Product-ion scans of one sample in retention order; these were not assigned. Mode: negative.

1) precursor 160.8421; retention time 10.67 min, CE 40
STRONG (>30%): [160.8421]
MEDIUM (10-30%): [59.0134, 73.0290, 104.9862, 132.9818]
WEAK (<10%): [85.0291]

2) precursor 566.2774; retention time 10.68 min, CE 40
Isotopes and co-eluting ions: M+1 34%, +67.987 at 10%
STRONG (>30%): [92.0815, 92.0873, 498.2904]
MEDIUM (10-30%): [346.4187, 383.9386]

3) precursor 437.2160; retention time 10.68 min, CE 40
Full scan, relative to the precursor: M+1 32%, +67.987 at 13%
STRONG (>30%): [169.0874, 191.0690]
MEDIUM (10-30%): [112.9444, 195.1022, 217.0839, 430.6501]

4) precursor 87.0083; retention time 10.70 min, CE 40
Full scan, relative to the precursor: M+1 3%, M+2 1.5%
STRONG (>30%): [87.0083]
WEAK (<10%): [55.0233, 73.8030, 76.8180]

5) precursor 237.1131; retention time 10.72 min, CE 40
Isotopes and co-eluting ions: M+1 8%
STRONG (>30%): [59.4244, 65.5127, 65.7460, 81.5685, 91.6803, 92.0828, 101.8242, 193.1232]

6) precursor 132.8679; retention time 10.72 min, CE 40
STRONG (>30%): [132.8680]
WEAK (<10%): [58.0435, 64.9416, 86.0121, 87.9361, 91.0300, 92.0819, 92.0880, 96.9695, 118.0365]

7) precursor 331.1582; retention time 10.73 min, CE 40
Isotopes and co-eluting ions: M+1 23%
STRONG (>30%): [79.9569]
MEDIUM (10-30%): [92.0811, 92.0873]
WEAK (<10%): [229.2565, 331.1589]

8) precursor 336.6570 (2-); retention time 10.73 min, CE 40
STRONG (>30%): [75.0083, 85.0291, 498.2892]
MEDIUM (10-30%): [55.7688, 57.8537, 92.0836, 92.2645, 95.8939, 102.8195, 106.9808, 289.9115, 336.6536, 465.1333, 579.5034]

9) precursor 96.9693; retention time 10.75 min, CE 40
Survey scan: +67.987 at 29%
STRONG (>30%): [78.9585]
MEDIUM (10-30%): [96.9691]

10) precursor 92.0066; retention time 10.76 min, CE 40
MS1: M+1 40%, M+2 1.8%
STRONG (>30%): [65.0139]

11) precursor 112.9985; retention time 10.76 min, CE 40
STRONG (>30%): [68.9952]
WEAK (<10%): [84.9904]

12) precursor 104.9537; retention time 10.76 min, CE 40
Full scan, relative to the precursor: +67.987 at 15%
STRONG (>30%): [81.6266, 103.1646]

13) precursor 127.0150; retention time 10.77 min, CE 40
STRONG (>30%): [85.0407, 114.9332]

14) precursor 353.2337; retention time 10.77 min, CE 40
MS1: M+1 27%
STRONG (>30%): [92.0819, 129.0556, 353.2322]
MEDIUM (10-30%): [247.7574]

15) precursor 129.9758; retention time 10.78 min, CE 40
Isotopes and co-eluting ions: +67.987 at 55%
STRONG (>30%): [61.9877]
WEAK (<10%): [53.9864, 65.0139, 92.0809, 92.0873]

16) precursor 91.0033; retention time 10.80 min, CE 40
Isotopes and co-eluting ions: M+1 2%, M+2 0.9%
STRONG (>30%): [64.6883, 65.0139, 82.7570, 82.9028]

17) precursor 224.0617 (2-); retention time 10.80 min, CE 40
STRONG (>30%): [96.9600]
MEDIUM (10-30%): [92.0872]
WEAK (<10%): [54.9996, 64.3165, 92.0821, 99.1942, 104.6517, 138.8482, 141.6424, 177.5628, 192.7722, 205.7866, 224.0627, 254.1861, 351.1628, 371.1249, 396.9175]

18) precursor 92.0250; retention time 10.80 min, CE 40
STRONG (>30%): [65.0139, 92.0250]

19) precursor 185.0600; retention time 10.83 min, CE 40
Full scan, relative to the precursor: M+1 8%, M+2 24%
STRONG (>30%): [65.5070, 75.2984, 90.7702, 92.0853, 106.6503, 138.8907]

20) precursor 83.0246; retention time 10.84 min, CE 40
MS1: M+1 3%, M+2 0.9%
STRONG (>30%): [83.0247]
WEAK (<10%): [66.9586, 68.0010]

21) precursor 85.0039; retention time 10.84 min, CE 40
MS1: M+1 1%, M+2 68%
STRONG (>30%): [85.0039]
WEAK (<10%): [57.9927, 77.8296]

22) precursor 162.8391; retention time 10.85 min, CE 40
STRONG (>30%): [118.9926, 162.8392]
MEDIUM (10-30%): [121.0519]
WEAK (<10%): [94.9801, 117.0703]

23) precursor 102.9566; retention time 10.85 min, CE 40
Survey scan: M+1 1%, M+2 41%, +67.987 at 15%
STRONG (>30%): [59.0132, 74.9613]
MEDIUM (10-30%): [57.0340, 64.1097, 80.1277, 94.8398, 97.6559]

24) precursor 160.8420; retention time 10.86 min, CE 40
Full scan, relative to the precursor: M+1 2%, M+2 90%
STRONG (>30%): [160.8424]
MEDIUM (10-30%): [73.0290, 85.0291]
WEAK (<10%): [59.0131, 69.0333, 92.0841, 104.9866, 132.9811]

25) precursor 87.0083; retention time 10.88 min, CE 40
STRONG (>30%): [87.0084]
WEAK (<10%): [65.1709]

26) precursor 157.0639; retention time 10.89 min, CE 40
STRONG (>30%): [85.8232, 112.5908]

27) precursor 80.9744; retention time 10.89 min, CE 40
STRONG (>30%): [50.9398, 58.7291, 76.6071]

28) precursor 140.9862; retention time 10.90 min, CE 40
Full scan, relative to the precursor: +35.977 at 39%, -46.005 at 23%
STRONG (>30%): [82.9537, 97.0596]
MEDIUM (10-30%): [67.9193]

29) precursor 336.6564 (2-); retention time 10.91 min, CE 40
STRONG (>30%): [50.9818, 51.6073, 63.6474, 92.0837, 93.3863, 121.5733, 124.6475, 142.5598, 150.9089, 171.6316, 216.0595, 374.1499, 516.5208]

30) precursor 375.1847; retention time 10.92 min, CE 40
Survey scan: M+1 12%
STRONG (>30%): [63.9619, 79.9569]
MEDIUM (10-30%): [329.2350, 375.1853]
WEAK (<10%): [92.0822, 92.0869, 94.8747, 102.9572, 113.0714, 147.9944, 285.1212]

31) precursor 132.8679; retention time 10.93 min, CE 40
STRONG (>30%): [132.8679]
WEAK (<10%): [54.0801, 87.1244, 96.9695]

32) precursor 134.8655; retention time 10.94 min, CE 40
STRONG (>30%): [134.8656]
WEAK (<10%): [53.9131, 65.0141, 92.0845, 96.1335, 107.0249]

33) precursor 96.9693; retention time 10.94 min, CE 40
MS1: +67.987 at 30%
STRONG (>30%): [78.9585]
MEDIUM (10-30%): [96.9694]

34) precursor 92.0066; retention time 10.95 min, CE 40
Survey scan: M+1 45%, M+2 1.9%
STRONG (>30%): [65.0139]
WEAK (<10%): [88.9879]

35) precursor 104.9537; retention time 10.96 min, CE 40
STRONG (>30%): [66.5436, 77.6485, 78.0566, 103.0245]

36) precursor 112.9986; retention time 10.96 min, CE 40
STRONG (>30%): [68.9952]
WEAK (<10%): [84.9904]

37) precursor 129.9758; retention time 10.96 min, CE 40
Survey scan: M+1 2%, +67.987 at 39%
STRONG (>30%): [61.9877]
WEAK (<10%): [51.9616, 55.9180, 65.0139, 103.0298]

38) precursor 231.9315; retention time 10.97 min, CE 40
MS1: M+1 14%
STRONG (>30%): [79.9571, 92.0816, 92.0875, 99.9259]
MEDIUM (10-30%): [52.9039, 100.9337, 116.9284, 220.0633]

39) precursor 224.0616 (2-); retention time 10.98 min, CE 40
STRONG (>30%): [96.9599, 351.1659]
MEDIUM (10-30%): [224.0615]
WEAK (<10%): [53.2933, 55.1753, 57.4903, 61.6437, 92.0808, 92.0862, 184.6197, 191.2352, 196.2112]

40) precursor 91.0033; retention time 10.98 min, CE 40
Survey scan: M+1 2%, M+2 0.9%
STRONG (>30%): [65.0139, 69.3347]

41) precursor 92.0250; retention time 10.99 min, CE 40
STRONG (>30%): [65.0139, 92.0250]
WEAK (<10%): [50.0028, 86.0701]

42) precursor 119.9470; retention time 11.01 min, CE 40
STRONG (>30%): [61.9879]
WEAK (<10%): [74.2604, 90.6511, 90.8043, 92.0852]

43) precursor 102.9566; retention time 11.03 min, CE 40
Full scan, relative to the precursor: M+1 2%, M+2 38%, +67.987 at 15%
STRONG (>30%): [59.0131, 74.9615]
MEDIUM (10-30%): [61.9879]

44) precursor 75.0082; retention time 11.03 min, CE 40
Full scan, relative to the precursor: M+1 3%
STRONG (>30%): [75.0083]
WEAK (<10%): [56.4366, 57.1949, 72.9926]

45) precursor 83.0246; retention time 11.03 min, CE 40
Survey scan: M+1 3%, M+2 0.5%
STRONG (>30%): [83.0247]
WEAK (<10%): [68.0010]

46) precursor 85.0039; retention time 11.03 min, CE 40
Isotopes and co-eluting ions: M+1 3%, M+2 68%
STRONG (>30%): [85.0039]
WEAK (<10%): [57.9927]

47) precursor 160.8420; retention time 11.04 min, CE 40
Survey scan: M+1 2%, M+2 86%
STRONG (>30%): [73.0289, 160.8423]
MEDIUM (10-30%): [104.9857, 132.9812]
WEAK (<10%): [59.0128, 71.0132, 85.0294, 92.0845, 146.0365]

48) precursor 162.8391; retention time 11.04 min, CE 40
STRONG (>30%): [118.9927, 121.0520, 162.8394]
WEAK (<10%): [55.9611, 92.0837, 121.0411, 130.1545]

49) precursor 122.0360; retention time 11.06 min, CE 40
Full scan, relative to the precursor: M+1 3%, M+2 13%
STRONG (>30%): [61.9878]
MEDIUM (10-30%): [122.0350]
WEAK (<10%): [67.0296, 86.1026, 94.0295]

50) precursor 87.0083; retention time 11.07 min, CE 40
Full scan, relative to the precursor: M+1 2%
STRONG (>30%): [87.0083]
WEAK (<10%): [51.6836, 62.1908]

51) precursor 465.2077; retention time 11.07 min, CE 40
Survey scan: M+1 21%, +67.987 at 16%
STRONG (>30%): [92.0830, 92.0873, 112.9856, 329.2321]
MEDIUM (10-30%): [120.9719, 123.9494, 126.0465, 153.0519, 164.0070, 223.0957, 339.9365]

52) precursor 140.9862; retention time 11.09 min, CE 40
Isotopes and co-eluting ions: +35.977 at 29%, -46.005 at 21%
STRONG (>30%): [56.3244, 58.4963, 68.5382, 82.9539, 83.0247, 83.8497]

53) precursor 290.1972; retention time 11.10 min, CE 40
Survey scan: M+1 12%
STRONG (>30%): [50.5482, 75.9236, 76.8506, 79.7135, 111.5102, 127.8157, 226.3560, 233.0555]

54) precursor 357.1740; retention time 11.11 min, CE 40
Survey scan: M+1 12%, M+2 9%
STRONG (>30%): [79.9570, 92.0821]
MEDIUM (10-30%): [89.9576, 123.0444]

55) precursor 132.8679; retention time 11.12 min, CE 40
STRONG (>30%): [132.8679]
WEAK (<10%): [78.9588, 96.9695, 123.9337]

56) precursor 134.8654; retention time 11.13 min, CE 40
STRONG (>30%): [134.8657]
WEAK (<10%): [65.0139, 96.9695]

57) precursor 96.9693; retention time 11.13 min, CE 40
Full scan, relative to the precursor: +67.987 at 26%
STRONG (>30%): [78.9585]
MEDIUM (10-30%): [96.9691]

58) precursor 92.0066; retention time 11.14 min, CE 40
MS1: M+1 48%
STRONG (>30%): [65.0139]
WEAK (<10%): [64.0060]

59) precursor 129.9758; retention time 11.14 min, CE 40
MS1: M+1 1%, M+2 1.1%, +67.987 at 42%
STRONG (>30%): [61.9877]
WEAK (<10%): [65.0139, 92.0831, 103.0300]

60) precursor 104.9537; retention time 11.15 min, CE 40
STRONG (>30%): [53.3439, 76.9584, 96.9649]

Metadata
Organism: Canis lupus familiaris
Instrument: Thermo Q Exactive Orbitrap
Material: serum
This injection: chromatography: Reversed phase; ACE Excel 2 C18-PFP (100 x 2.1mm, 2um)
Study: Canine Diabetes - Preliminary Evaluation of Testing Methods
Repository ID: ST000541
